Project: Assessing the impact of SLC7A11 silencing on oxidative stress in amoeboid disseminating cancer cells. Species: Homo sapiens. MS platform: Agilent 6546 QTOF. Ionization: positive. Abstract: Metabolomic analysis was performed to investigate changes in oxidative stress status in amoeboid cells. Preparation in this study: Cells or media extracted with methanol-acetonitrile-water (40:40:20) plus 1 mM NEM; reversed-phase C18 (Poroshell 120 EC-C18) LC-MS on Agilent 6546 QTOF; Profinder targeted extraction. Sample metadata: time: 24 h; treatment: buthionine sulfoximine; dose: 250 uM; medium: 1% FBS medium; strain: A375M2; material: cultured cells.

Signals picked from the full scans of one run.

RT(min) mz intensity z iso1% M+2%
11.00 685.346 1.3e4 2 53 -
11.00 666.367 9.8e3 2 77 -
11.00 683.229 8.9e3 - - -
11.01 410.069 2.1e4 1 29 -
11.01 608.009 9.4e3 - - -
11.01 783.971 6.2e3 - - -
11.01 614.028 6.1e3 - - -
11.03 503.262 2.3e4 - - -
11.03 694.417 1.1e4 2 65 -
11.03 688.381 7.3e3 - - -
11.03 503.931 7.2e3 - - -
11.03 679.506 6.9e3 - - -
11.03 126.126 6.1e3 - - -
11.05 473.912 3.9e4 3 69 -
11.05 472.254 2.3e4 2 47 -
11.05 514.264 1.8e4 2 55 -
11.05 469.775 1.2e4 - - -
11.05 707.360 1.0e4 2 65 -
11.05 153.101 8.9e3 - - -
11.05 466.584 8.8e3 3 51 -
11.05 1375.754 8.4e3 1 64 -
11.05 921.516 8.2e3 - - -
11.05 511.786 7.6e3 - - -
11.05 1376.746 6.2e3 - - -
11.06 486.936 6.4e3 - - -
11.06 1005.535 6.1e3 - - -
11.08 523.268 3.4e4 1 31 -
11.08 488.587 3.2e4 3 61 -
11.08 323.119 1.8e4 - - -
11.08 518.314 1.4e4 - - -
11.08 597.305 6.9e3 - - -
11.08 710.395 6.1e3 - - -
11.10 718.907 3.6e4 2 58 -
11.10 296.158 2.2e4 - - -
11.10 318.140 1.8e4 - - -
11.10 646.351 1.8e4 1 43 -
11.10 531.215 1.5e4 - - -
11.10 716.430 8.4e3 - - -
11.11 113.070 2.8e4 - - -
11.11 493.038 1.5e4 - - -
11.11 144.064 1.1e4 - - -
11.11 1419.781 1.0e4 1 53 -
11.11 325.122 1.0e4 - - -
11.11 494.267 9.1e3 - - -
11.11 341.099 9.0e3 - - -
11.11 165.062 8.3e3 - - -
11.11 509.004 7.3e3 - - -
11.11 515.021 7.2e3 - - -
11.11 363.081 6.2e3 - - -
11.11 690.979 6.0e3 - - -
11.13 229.153 3.3e4 - - -
11.13 295.094 2.8e4 - - -
11.13 112.111 2.4e4 - - -
11.13 183.148 2.4e4 - - -
11.13 551.235 2.3e4 - - -
11.13 169.132 2.2e4 - - -
11.13 125.070 2.0e4 - - -
11.13 317.085 1.8e4 - - -
11.13 694.205 1.6e4 - - -
11.13 183.111 1.5e4 - - -
11.13 851.340 1.3e4 - - -
11.13 647.018 1.2e4 3 61 -
11.13 457.069 1.2e4 - - -
11.13 573.216 1.2e4 - - -
11.13 535.265 1.2e4 - - -
11.13 1113.481 1.0e4 - - -
11.13 727.196 9.7e3 - - -
11.13 138.090 9.2e3 - - -
11.13 455.080 9.0e3 - - -
11.13 536.274 8.6e3 - - -
11.13 1129.460 8.6e3 - - -
11.13 158.116 8.4e3 - - -
11.13 141.065 7.7e3 - - -
11.13 669.000 7.4e3 - - -
11.13 212.036 6.5e3 - - -
11.15 230.046 4.3e4 - - -
11.15 743.397 4.1e4 2 75 -
11.15 326.129 3.0e4 1 27 -
11.15 370.096 2.7e4 - - -
11.15 345.139 2.7e4 1 21 -
11.15 740.919 2.0e4 2 77 -
11.15 410.069 1.5e4 - - -
11.15 515.165 1.4e4 - - -
11.15 113.004 8.5e3 - - -
11.16 540.443 2.0e4 - - -
11.16 503.597 1.4e4 - - -
11.16 452.222 1.1e4 - - -
11.16 323.157 1.1e4 - - -
11.16 374.902 7.7e3 - - -
11.16 501.608 7.2e3 - - -
11.16 738.438 6.2e3 - - -
11.18 857.461 5.8e3 - - -
11.20 255.132 3.5e4 - - -
11.20 765.410 3.0e4 2 74 -
11.20 304.209 2.3e4 - - -
11.20 517.937 2.3e4 3 72 -
11.20 516.284 1.5e4 3 52 -
11.20 762.932 1.5e4 2 91 -
11.21 567.294 3.0e4 1 28 -
11.21 562.339 8.5e3 - - -
